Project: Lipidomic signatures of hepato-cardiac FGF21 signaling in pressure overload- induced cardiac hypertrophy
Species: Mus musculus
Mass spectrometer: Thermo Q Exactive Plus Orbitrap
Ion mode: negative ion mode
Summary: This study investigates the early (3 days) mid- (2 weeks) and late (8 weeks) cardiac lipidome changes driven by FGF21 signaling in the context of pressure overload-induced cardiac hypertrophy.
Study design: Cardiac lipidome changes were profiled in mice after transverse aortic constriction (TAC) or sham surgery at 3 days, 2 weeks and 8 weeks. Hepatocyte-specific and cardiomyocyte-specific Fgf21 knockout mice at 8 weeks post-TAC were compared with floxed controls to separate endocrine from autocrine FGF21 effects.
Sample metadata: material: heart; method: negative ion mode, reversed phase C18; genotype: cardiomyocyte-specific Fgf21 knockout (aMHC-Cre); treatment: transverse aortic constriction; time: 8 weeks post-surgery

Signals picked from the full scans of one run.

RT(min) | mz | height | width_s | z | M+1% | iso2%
5.97 | 351.009 | 1.3e5 | 35 | - | - | -
5.97 | 218.988 | 1.3e5 | 19 | - | - | -
5.97 | 405.017 | 1.1e5 | 9 | - | - | -
5.97 | 214.993 | 1.0e5 | 33 | - | - | -
5.97 | 633.037 | 8.9e4 | 6 | - | - | -
5.97 | 397.011 | 8.2e4 | 9 | - | - | -
5.97 | 467.034 | 8.2e4 | 4 | - | - | -
5.97 | 194.988 | 8.0e4 | 7 | - | - | -
5.97 | 152.996 | 8.0e4 | 19 | - | - | -
5.97 | 732.498 | 7.4e4 | 7 | - | - | -
5.97 | 164.996 | 7.2e4 | 20 | - | - | -
5.97 | 529.030 | 6.8e4 | 21 | - | - | -
5.97 | 321.018 | 6.7e4 | 15 | - | - | -
5.98 | 791.544 | 1.7e5 | 5 | - | - | -
5.98 | 305.023 | 1.0e5 | 12 | - | - | -
5.98 | 365.024 | 8.0e4 | 14 | - | - | -
5.98 | 174.887 | 7.3e4 | 9 | - | - | -
5.98 | 435.007 | 5.8e4 | 15 | - | - | -
6.00 | 170.986 | 1.2e5 | 89 | - | - | -
6.00 | 204.989 | 7.6e4 | 20 | - | - | -
6.00 | 154.973 | 6.1e4 | 9 | - | - | -
6.00 | 238.932 | 6.0e4 | 8 | - | - | -
6.00 | 251.140 | 5.8e4 | 17 | - | - | -
6.01 | 822.567 | 1.1e5 | 8 | 1 | 43 | -
6.01 | 247.000 | 1.1e5 | 72 | - | - | -
6.01 | 515.015 | 6.4e4 | 17 | - | - | -
6.02 | 778.539 | 1.7e5 | 5 | - | - | -
6.02 | 323.014 | 1.0e5 | 81 | - | - | -
6.02 | 234.999 | 6.3e4 | 17 | - | - | -
6.02 | 235.145 | 5.9e4 | 16 | - | - | -
6.03 | 814.561 | 3.1e5 | 13 | 1 | 58 | 39
6.03 | 839.619 | 1.1e5 | 22 | - | - | -
6.03 | 387.027 | 8.5e4 | 18 | - | - | -
6.03 | 866.548 | 7.7e4 | 8 | - | - | -
6.03 | 337.030 | 7.3e4 | 12 | - | - | -
6.03 | 218.129 | 7.3e4 | 16 | - | - | -
6.03 | 710.650 | 7.0e4 | 16 | - | - | -
6.03 | 340.860 | 6.4e4 | 6 | - | - | -
6.03 | 353.025 | 6.1e4 | 10 | - | - | -
6.03 | 319.002 | 5.9e4 | 20 | - | - | -
6.05 | 273.017 | 1.1e5 | 33 | - | - | -
6.05 | 373.011 | 9.8e4 | 15 | - | - | -
6.05 | 192.988 | 9.3e4 | 18 | - | - | -
6.05 | 342.855 | 9.2e4 | 15 | - | - | -
6.05 | 341.858 | 8.8e4 | 7 | - | - | -
6.05 | 369.036 | 8.3e4 | 10 | - | - | -
6.05 | 551.033 | 7.3e4 | 19 | - | - | -
6.05 | 497.025 | 7.0e4 | 19 | - | - | -
6.05 | 279.006 | 6.5e4 | 18 | - | - | -
6.05 | 527.035 | 6.1e4 | 9 | - | - | -
6.05 | 453.018 | 6.0e4 | 6 | - | - | -
6.05 | 231.005 | 5.9e4 | 15 | - | - | -
6.05 | 423.008 | 5.8e4 | 6 | - | - | -
6.05 | 232.929 | 5.8e4 | 10 | - | - | -
6.06 | 817.559 | 1.0e5 | 5 | - | - | -
6.06 | 1024.508 | 9.1e4 | 6 | - | - | -
6.06 | 283.001 | 7.5e4 | 19 | - | - | -
6.06 | 166.086 | 6.9e4 | 17 | - | - | -
6.06 | 812.524 | 6.6e4 | 5 | - | - | -
6.07 | 893.567 | 1.5e5 | 6 | 1 | 38 | -
6.07 | 383.015 | 8.4e4 | 62 | - | - | -
6.07 | 289.012 | 7.7e4 | 14 | - | - | -
6.07 | 367.020 | 6.1e4 | 14 | - | - | -
6.08 | 1025.507 | 1.4e5 | 8 | 1 | 63 | 36
6.08 | 990.554 | 9.5e4 | 8 | 1 | 80 | -
6.08 | 202.993 | 7.1e4 | 21 | - | - | -
6.08 | 230.988 | 5.8e4 | 10 | - | - | -
6.10 | 601.031 | 6.0e4 | 13 | - | - | -
6.11 | 200.858 | 3.2e5 | 3 | - | - | -
6.11 | 838.541 | 1.3e5 | 11 | 1 | 43 | -
6.11 | 193.926 | 8.4e4 | 21 | - | - | -
6.11 | 593.044 | 7.2e4 | 18 | - | - | -
6.11 | 371.015 | 7.1e4 | 21 | - | - | -
6.11 | 194.988 | 6.8e4 | 12 | - | - | -
6.11 | 814.541 | 6.6e4 | 8 | - | - | -
6.13 | 210.848 | 1.1e5 | 4 | - | - | -
6.13 | 747.610 | 7.2e4 | 14 | - | - | -
6.13 | 772.530 | 7.2e4 | 5 | 1 | 76 | -
6.13 | 750.509 | 7.1e4 | 10 | - | - | -
6.14 | 843.593 | 3.6e5 | 22 | - | - | -
6.15 | 245.824 | 1.4e5 | 10 | - | - | -
6.15 | 391.002 | 6.6e4 | 11 | - | - | -
6.16 | 198.863 | 1.1e5 | 12 | - | - | -
6.16 | 822.530 | 6.8e4 | 8 | - | - | -
6.16 | 381.020 | 6.7e4 | 8 | - | - | -
6.16 | 243.906 | 6.1e4 | 7 | - | - | -
6.16 | 159.084 | 6.0e4 | 14 | - | - | -
6.17 | 937.454 | 2.8e5 | 8 | 1 | 67 | 26
6.17 | 934.455 | 2.4e5 | 6 | 1 | 63 | 96
6.17 | 176.858 | 1.8e5 | 5 | - | - | -
6.17 | 201.858 | 1.6e5 | 9 | - | - | -
6.17 | 204.878 | 1.1e5 | 10 | - | - | -
6.17 | 279.171 | 9.5e4 | 20 | - | - | -
6.17 | 161.912 | 9.0e4 | 12 | - | - | -
6.17 | 856.512 | 8.1e4 | 6 | - | - | -
6.17 | 222.999 | 6.2e4 | 18 | - | - | -
6.19 | 178.858 | 3.5e5 | 8 | - | - | -
6.19 | 177.859 | 3.3e5 | 9 | - | - | -
6.19 | 174.860 | 2.9e5 | 11 | - | - | -
6.19 | 240.825 | 2.7e5 | 9 | - | - | -
6.19 | 243.824 | 2.7e5 | 10 | - | - | -
6.19 | 244.823 | 2.5e5 | 10 | - | - | -
6.19 | 242.906 | 2.4e5 | 10 | - | - | -
6.19 | 265.148 | 2.0e5 | 12 | - | - | -
6.19 | 336.856 | 1.9e5 | 9 | - | - | -
6.19 | 334.855 | 1.7e5 | 8 | - | - | -
6.19 | 182.855 | 1.7e5 | 10 | - | - | -
6.19 | 199.850 | 1.6e5 | 8 | - | - | -
6.19 | 258.901 | 1.4e5 | 8 | - | - | -
6.19 | 330.857 | 1.1e5 | 10 | - | - | -
6.19 | 180.855 | 9.8e4 | 30 | - | - | -
6.19 | 216.853 | 9.3e4 | 9 | - | - | -
6.19 | 205.877 | 9.2e4 | 10 | - | - | -
6.19 | 335.856 | 8.7e4 | 7 | - | - | -
6.19 | 992.461 | 8.1e4 | 7 | 1 | 68 | -
6.19 | 547.021 | 6.6e4 | 20 | - | - | -
6.19 | 169.007 | 6.2e4 | 19 | - | - | -
6.19 | 597.055 | 6.1e4 | 18 | - | - | -
6.19 | 212.845 | 6.0e4 | 7 | - | - | -
6.19 | 481.013 | 5.9e4 | 15 | - | - | -
6.21 | 246.824 | 3.6e5 | 9 | - | - | -
6.21 | 212.849 | 2.9e5 | 10 | - | - | -
6.21 | 182.860 | 1.9e5 | 11 | - | - | -
6.21 | 179.859 | 1.9e5 | 27 | - | - | -
6.21 | 209.849 | 1.7e5 | 10 | - | - | -
6.21 | 759.519 | 1.7e5 | 8 | 1 | 44 | -
6.21 | 248.826 | 1.6e5 | 10 | - | - | -
6.21 | 311.163 | 1.4e5 | 36 | - | - | -
6.21 | 242.823 | 1.4e5 | 9 | - | - | -
6.21 | 150.888 | 1.3e5 | 12 | - | - | -
6.21 | 207.878 | 1.2e5 | 9 | - | - | -
6.21 | 211.849 | 1.1e5 | 9 | - | - | -
6.21 | 201.879 | 8.2e4 | 8 | - | - | -
6.21 | 245.004 | 7.3e4 | 6 | - | - | -
6.21 | 338.858 | 7.2e4 | 10 | - | - | -
6.21 | 341.004 | 7.0e4 | 20 | - | - | -
6.21 | 206.878 | 6.0e4 | 8 | - | - | -
6.22 | 810.566 | 3.0e5 | 7 | 1 | 49 | -
6.22 | 790.540 | 2.4e5 | 8 | - | - | -
6.22 | 210.848 | 1.8e5 | 14 | - | - | -
6.22 | 333.857 | 1.4e5 | 9 | - | - | -
6.22 | 221.129 | 1.2e5 | 19 | - | - | -
6.22 | 214.851 | 1.1e5 | 10 | - | - | -
6.22 | 219.113 | 1.1e5 | 19 | - | - | -
6.22 | 179.856 | 1.0e5 | 11 | - | - | -
6.22 | 214.846 | 9.7e4 | 12 | - | - | -
6.22 | 332.856 | 7.2e4 | 7 | - | - | -
6.22 | 228.992 | 6.4e4 | 6 | - | - | -
6.23 | 789.696 | 2.9e5 | 8 | - | - | -
6.23 | 208.848 | 8.5e4 | 6 | - | - | -
6.23 | 860.545 | 8.0e4 | 6 | - | - | -
6.23 | 788.690 | 7.0e4 | 3 | - | - | -
6.23 | 245.004 | 6.6e4 | 6 | - | - | -
6.24 | 709.647 | 1.4e5 | 19 | - | - | -
6.24 | 726.646 | 8.0e4 | 20 | - | - | -
6.24 | 181.856 | 7.7e4 | 9 | - | - | -
6.24 | 369.036 | 5.9e4 | 5 | - | - | -
6.24 | 285.000 | 5.8e4 | 8 | - | - | -
6.26 | 413.026 | 7.1e4 | 12 | - | - | -
6.26 | 445.032 | 6.5e4 | 16 | - | - | -
6.27 | 1062.433 | 8.0e4 | 3 | - | - | -
6.27 | 367.004 | 7.8e4 | 11 | - | - | -
6.27 | 913.440 | 5.8e4 | 3 | - | - | -
6.28 | 830.496 | 1.9e5 | 11 | - | - | -
6.28 | 780.518 | 1.9e5 | 10 | 1 | 40 | -
6.28 | 339.008 | 1.1e5 | 11 | - | - | -
6.28 | 1060.431 | 1.0e5 | 6 | - | - | -
6.28 | 231.931 | 7.7e4 | 9 | - | - | -
6.28 | 1064.433 | 7.3e4 | 3 | - | - | -
6.30 | 902.591 | 3.4e5 | 9 | 1 | 77 | -
6.30 | 988.475 | 1.4e5 | 3 | - | - | -
6.30 | 224.995 | 9.0e4 | 7 | - | - | -
6.30 | 188.997 | 8.4e4 | 13 | - | - | -
6.31 | 1061.431 | 1.2e5 | 5 | - | - | -
6.31 | 267.008 | 8.4e4 | 19 | - | - | -
6.32 | 255.233 | 1.3e5 | 7 | - | - | -
6.33 | 816.533 | 2.0e5 | 6 | - | - | -
6.33 | 431.016 | 1.1e5 | 16 | - | - | -
6.34 | 843.551 | 1.9e5 | 10 | - | - | -
6.35 | 860.440 | 3.0e5 | 6 | 1 | 53 | -
6.35 | 912.440 | 2.3e5 | 12 | - | - | -
6.35 | 746.614 | 2.1e5 | 6 | - | - | -
6.35 | 910.439 | 1.7e5 | 6 | - | - | -
6.35 | 349.013 | 1.0e5 | 27 | - | - | -
6.36 | 878.429 | 3.9e5 | 7 | 1 | 54 | -
6.36 | 806.535 | 2.4e5 | 9 | - | - | -
6.36 | 285.000 | 1.1e5 | 4 | - | - | -
6.38 | 317.007 | 1.1e5 | 11 | - | - | -
6.40 | 911.438 | 3.7e5 | 13 | - | - | -
6.40 | 758.513 | 2.6e5 | 12 | 1 | 64 | -
6.40 | 641.044 | 6.0e4 | 8 | - | - | -
6.41 | 774.584 | 1.1e5 | 5 | - | - | -
6.41 | 846.439 | 1.0e5 | 4 | - | - | -
6.41 | 359.016 | 6.7e4 | 11 | - | - | -
6.41 | 363.029 | 6.7e4 | 21 | - | - | -
6.41 | 181.856 | 6.3e4 | 10 | - | - | -
6.41 | 427.041 | 6.1e4 | 5 | - | - | -
6.42 | 1001.506 | 1.3e5 | 5 | 1 | 58 | -
6.42 | 529.031 | 8.9e4 | 7 | - | - | -
6.42 | 264.991 | 8.3e4 | 8 | - | - | -
6.42 | 241.010 | 6.7e4 | 6 | - | - | -
6.42 | 709.032 | 6.4e4 | 6 | - | - | -
6.43 | 177.859 | 2.8e5 | 14 | - | - | -
6.43 | 569.024 | 7.4e4 | 22 | - | - | -
6.43 | 445.032 | 7.3e4 | 22 | - | - | -
6.43 | 627.029 | 6.6e4 | 10 | - | - | -
6.43 | 639.028 | 6.2e4 | 9 | - | - | -
6.43 | 451.040 | 6.0e4 | 9 | - | - | -
6.45 | 818.535 | 2.9e5 | 15 | 1 | 47 | -
6.45 | 843.593 | 2.9e5 | 15 | 1 | 73 | -
6.45 | 792.554 | 1.6e5 | 10 | 1 | 62 | -
6.45 | 820.423 | 1.4e5 | 5 | 1 | 66 | -
6.45 | 920.565 | 1.4e5 | 5 | 1 | 74 | -
6.45 | 726.646 | 1.1e5 | 13 | - | - | -
6.45 | 229.009 | 9.5e4 | 7 | - | - | -
6.45 | 966.553 | 8.9e4 | 7 | - | - | -
6.45 | 869.566 | 8.8e4 | 7 | - | - | -
6.45 | 207.878 | 7.8e4 | 8 | - | - | -
6.45 | 403.022 | 6.6e4 | 6 | - | - | -
6.45 | 465.018 | 6.5e4 | 6 | - | - | -
6.45 | 812.582 | 6.4e4 | 4 | - | - | -
6.45 | 595.040 | 6.2e4 | 7 | - | - | -
6.45 | 220.984 | 5.9e4 | 7 | - | - | -
6.45 | 631.042 | 5.9e4 | 5 | - | - | -
6.47 | 937.454 | 3.7e5 | 10 | 1 | 81 | 22
6.47 | 210.848 | 1.3e5 | 4 | - | - | -
6.47 | 856.511 | 1.3e5 | 9 | - | - | -
6.47 | 176.858 | 1.3e5 | 12 | - | - | -
6.47 | 214.993 | 8.7e4 | 24 | - | - | -
6.47 | 162.998 | 7.9e4 | 5 | - | - | -
6.47 | 244.823 | 7.9e4 | 8 | - | - | -
6.47 | 192.988 | 7.6e4 | 49 | - | - | -
6.47 | 224.996 | 7.4e4 | 6 | - | - | -
6.47 | 339.008 | 7.1e4 | 5 | - | - | -
6.47 | 160.973 | 7.1e4 | 45 | - | - | -
6.48 | 246.824 | 1.6e5 | 9 | - | - | -
6.48 | 746.614 | 1.5e5 | 10 | - | - | -
6.48 | 413.026 | 8.6e4 | 17 | - | - | -
6.48 | 495.029 | 8.2e4 | 18 | - | - | -
6.48 | 525.019 | 8.2e4 | 10 | - | - | -
6.48 | 164.996 | 6.1e4 | 9 | - | - | -
6.49 | 178.858 | 2.9e5 | 12 | - | - | -
6.49 | 904.444 | 2.7e5 | 12 | 1 | 71 | -
6.49 | 209.849 | 2.2e5 | 9 | - | - | -
6.49 | 240.825 | 1.5e5 | 4 | - | - | -
6.49 | 243.824 | 1.3e5 | 6 | - | - | -
6.49 | 201.858 | 1.1e5 | 5 | - | - | -
6.49 | 336.856 | 9.9e4 | 6 | - | - | -
6.49 | 214.851 | 9.6e4 | 11 | - | - | -
6.49 | 623.034 | 9.4e4 | 6 | - | - | -
6.49 | 545.025 | 9.1e4 | 20 | - | - | -
6.49 | 381.020 | 8.6e4 | 20 | - | - | -
6.49 | 208.848 | 8.1e4 | 12 | - | - | -
6.49 | 469.029 | 7.9e4 | 6 | - | - | -
6.49 | 487.020 | 7.6e4 | 23 | - | - | -
6.49 | 477.038 | 7.0e4 | 8 | - | - | -
6.49 | 589.032 | 7.0e4 | 7 | - | - | -
6.49 | 541.051 | 6.8e4 | 7 | - | - | -
6.49 | 773.045 | 6.5e4 | 7 | - | - | -
6.49 | 313.165 | 5.8e4 | 8 | - | - | -
6.49 | 617.045 | 5.8e4 | 9 | - | - | -
6.51 | 936.455 | 2.0e5 | 9 | - | - | -
6.51 | 206.850 | 2.0e5 | 6 | - | - | -
6.51 | 886.455 | 1.8e5 | 6 | 1 | 56 | -
6.51 | 580.495 | 1.4e5 | 6 | - | - | -
6.51 | 744.564 | 1.1e5 | 6 | - | - | -
6.51 | 211.849 | 1.0e5 | 11 | - | - | -
6.51 | 595.023 | 7.5e4 | 15 | - | - | -
6.51 | 681.038 | 6.9e4 | 16 | - | - | -
6.51 | 197.002 | 6.9e4 | 44 | - | - | -
6.51 | 331.023 | 6.6e4 | 7 | - | - | -
6.51 | 710.650 | 6.5e4 | 7 | - | - | -
6.51 | 483.045 | 6.1e4 | 12 | - | - | -
6.52 | 158.892 | 1.8e5 | 8 | - | - | -
6.52 | 214.846 | 1.1e5 | 11 | - | - | -
6.52 | 179.856 | 9.3e4 | 15 | - | - | -
6.52 | 299.016 | 8.3e4 | 12 | - | - | -
6.54 | 923.399 | 3.4e5 | 6 | 1 | 62 | 82
6.54 | 922.400 | 2.4e5 | 7 | - | - | -
6.54 | 919.400 | 2.1e5 | 6 | - | - | -
6.54 | 921.399 | 1.4e5 | 5 | - | - | -
6.54 | 927.402 | 1.4e5 | 7 | - | - | -
6.54 | 174.955 | 1.1e5 | 44 | - | - | -
6.54 | 906.551 | 1.1e5 | 9 | - | - | -
6.54 | 279.164 | 9.4e4 | 10 | - | - | -
6.54 | 267.010 | 8.5e4 | 16 | - | - | -
6.54 | 527.034 | 8.2e4 | 24 | - | - | -
6.54 | 277.010 | 8.1e4 | 13 | - | - | -
6.54 | 301.011 | 7.9e4 | 6 | - | - | -
6.54 | 245.004 | 7.8e4 | 24 | - | - | -
6.54 | 475.022 | 7.3e4 | 6 | - | - | -
6.54 | 231.931 | 6.1e4 | 6 | - | - | -
6.55 | 775.543 | 9.6e4 | 4 | - | - | -
6.55 | 367.004 | 9.1e4 | 13 | - | - | -
6.55 | 701.046 | 8.7e4 | 7 | - | - | -
6.55 | 234.999 | 6.6e4 | 41 | - | - | -
6.57 | 188.997 | 1.2e5 | 14 | - | - | -
6.57 | 771.517 | 9.3e4 | 10 | - | - | -
6.57 | 551.033 | 9.2e4 | 5 | - | - | -
6.57 | 447.028 | 8.9e4 | 30 | - | - | -
6.57 | 657.057 | 8.4e4 | 11 | - | - | -
6.57 | 200.997 | 7.7e4 | 43 | - | - | -
6.57 | 539.035 | 7.5e4 | 9 | - | - | -
6.57 | 289.012 | 7.4e4 | 21 | - | - | -
6.57 | 207.004 | 6.8e4 | 57 | - | - | -
6.57 | 615.046 | 6.6e4 | 6 | - | - | -
6.57 | 591.047 | 5.8e4 | 10 | - | - | -
6.58 | 916.539 | 2.6e5 | 9 | - | - | -
6.58 | 868.535 | 2.0e5 | 14 | - | - | -
6.58 | 870.547 | 1.4e5 | 9 | - | - | -
6.58 | 763.604 | 1.1e5 | 6 | - | - | -
6.58 | 279.233 | 9.8e4 | 10 | - | - | -
6.58 | 547.021 | 7.2e4 | 23 | - | - | -
6.58 | 549.038 | 6.4e4 | 20 | - | - | -
6.59 | 774.545 | 2.5e5 | 6 | - | - | -
6.59 | 743.526 | 1.9e5 | 5 | - | - | -
6.59 | 832.551 | 9.8e4 | 13 | - | - | -
6.59 | 948.543 | 9.6e4 | 8 | - | - | -
6.59 | 445.012 | 6.5e4 | 6 | - | - | -
6.59 | 209.003 | 6.4e4 | 13 | - | - | -
6.59 | 429.037 | 6.4e4 | 10 | - | - | -
6.59 | 319.038 | 5.8e4 | 9 | - | - | -
6.60 | 742.519 | 9.4e4 | 7 | - | - | -
6.60 | 262.995 | 8.3e4 | 38 | - | - | -
6.60 | 255.233 | 7.9e4 | 7 | - | - | -
6.60 | 319.002 | 7.6e4 | 10 | - | - | -
6.60 | 639.065 | 6.6e4 | 14 | - | - | -
6.60 | 451.002 | 6.4e4 | 11 | - | - | -
6.60 | 477.037 | 6.1e4 | 11 | - | - | -
6.61 | 176.886 | 8.8e4 | 34 | - | - | -
6.61 | 222.999 | 6.2e4 | 49 | - | - | -
6.62 | 188.886 | 3.2e5 | 5 | - | - | -
6.62 | 917.541 | 1.7e5 | 9 | - | - | -
6.62 | 950.491 | 1.7e5 | 9 | - | - | -
6.62 | 219.113 | 9.8e4 | 34 | - | - | -
6.62 | 235.108 | 6.5e4 | 4 | - | - | -
6.63 | 198.941 | 2.9e5 | 33 | - | - | -
6.63 | 951.490 | 2.6e5 | 11 | 1 | 52 | -
6.63 | 819.552 | 2.3e5 | 11 | 1 | 61 | -
6.63 | 271.021 | 9.1e4 | 6 | - | - | -
6.63 | 152.996 | 7.2e4 | 56 | - | - | -
6.63 | 249.015 | 7.1e4 | 16 | - | - | -
6.63 | 751.544 | 6.0e4 | 6 | - | - | -
6.63 | 693.038 | 5.8e4 | 15 | - | - | -
6.65 | 203.940 | 2.2e5 | 32 | - | - | -
6.65 | 161.888 | 8.7e4 | 29 | - | - | -
6.65 | 805.524 | 8.7e4 | 5 | - | - | -
6.65 | 204.988 | 8.6e4 | 33 | - | - | -
6.65 | 273.017 | 8.5e4 | 32 | - | - | -
6.65 | 766.539 | 7.6e4 | 6 | - | - | -
6.65 | 577.032 | 7.2e4 | 15 | - | - | -
6.65 | 433.012 | 7.1e4 | 10 | - | - | -
6.65 | 295.001 | 6.6e4 | 26 | - | - | -
6.65 | 219.004 | 6.4e4 | 32 | - | - | -
6.67 | 746.612 | 1.7e5 | 7 | - | - | -
6.67 | 234.929 | 9.0e4 | 26 | - | - | -
6.67 | 451.039 | 7.8e4 | 5 | - | - | -
6.67 | 284.997 | 6.4e4 | 10 | - | - | -
6.68 | 202.939 | 3.5e5 | 33 | - | - | -
6.68 | 688.492 | 1.0e5 | 6 | - | - | -
6.68 | 742.520 | 9.8e4 | 9 | - | - | -
6.68 | 696.498 | 9.4e4 | 9 | 1 | 64 | -
6.68 | 387.027 | 8.5e4 | 39 | - | - | -
6.69 | 158.892 | 3.4e5 | 33 | - | - | -
6.69 | 201.940 | 3.0e5 | 33 | - | - | -
6.69 | 162.998 | 7.3e4 | 30 | - | - | -
6.69 | 363.009 | 6.6e4 | 15 | - | - | -
6.71 | 708.498 | 1.3e5 | 5 | - | - | -
6.71 | 236.930 | 1.1e5 | 28 | - | - | -
6.71 | 323.014 | 1.1e5 | 19 | - | - | -
6.71 | 543.046 | 8.2e4 | 44 | - | - | -
6.71 | 823.625 | 6.8e4 | 14 | - | - | -
6.71 | 615.046 | 6.4e4 | 17 | - | - | -
6.71 | 591.047 | 6.3e4 | 15 | - | - | -
6.72 | 172.889 | 9.1e4 | 24 | - | - | -
6.72 | 230.931 | 7.1e4 | 31 | - | - | -
6.73 | 835.534 | 1.3e5 | 21 | - | - | -
6.73 | 742.632 | 7.7e4 | 37 | - | - | -
6.73 | 341.858 | 7.2e4 | 22 | - | - | -
6.73 | 691.041 | 6.4e4 | 8 | - | - | -
6.73 | 557.025 | 6.1e4 | 28 | - | - | -
6.74 | 172.097 | 3.1e5 | 4 | - | - | -
6.74 | 186.887 | 2.3e5 | 18 | - | - | -
6.74 | 894.551 | 9.2e4 | 14 | 1 | 62 | -
6.74 | 259.001 | 8.5e4 | 30 | - | - | -
6.74 | 305.023 | 7.7e4 | 16 | - | - | -
6.74 | 233.930 | 7.6e4 | 33 | - | - | -
6.74 | 519.027 | 7.4e4 | 16 | - | - | -
6.74 | 283.001 | 7.1e4 | 34 | - | - | -
6.74 | 182.986 | 6.7e4 | 28 | - | - | -
6.74 | 230.988 | 6.3e4 | 13 | - | - | -
6.74 | 559.021 | 6.0e4 | 7 | - | - | -
6.75 | 822.566 | 1.2e5 | 9 | 1 | 47 | -
6.75 | 949.473 | 6.2e4 | 9 | - | - | -
6.75 | 232.929 | 5.9e4 | 5 | - | - | -
6.76 | 241.010 | 9.5e4 | 27 | - | - | -
6.76 | 886.439 | 8.1e4 | 7 | - | - | -
6.76 | 371.015 | 6.9e4 | 19 | - | - | -
6.76 | 226.994 | 6.8e4 | 28 | - | - | -
6.78 | 373.011 | 9.6e4 | 29 | - | - | -
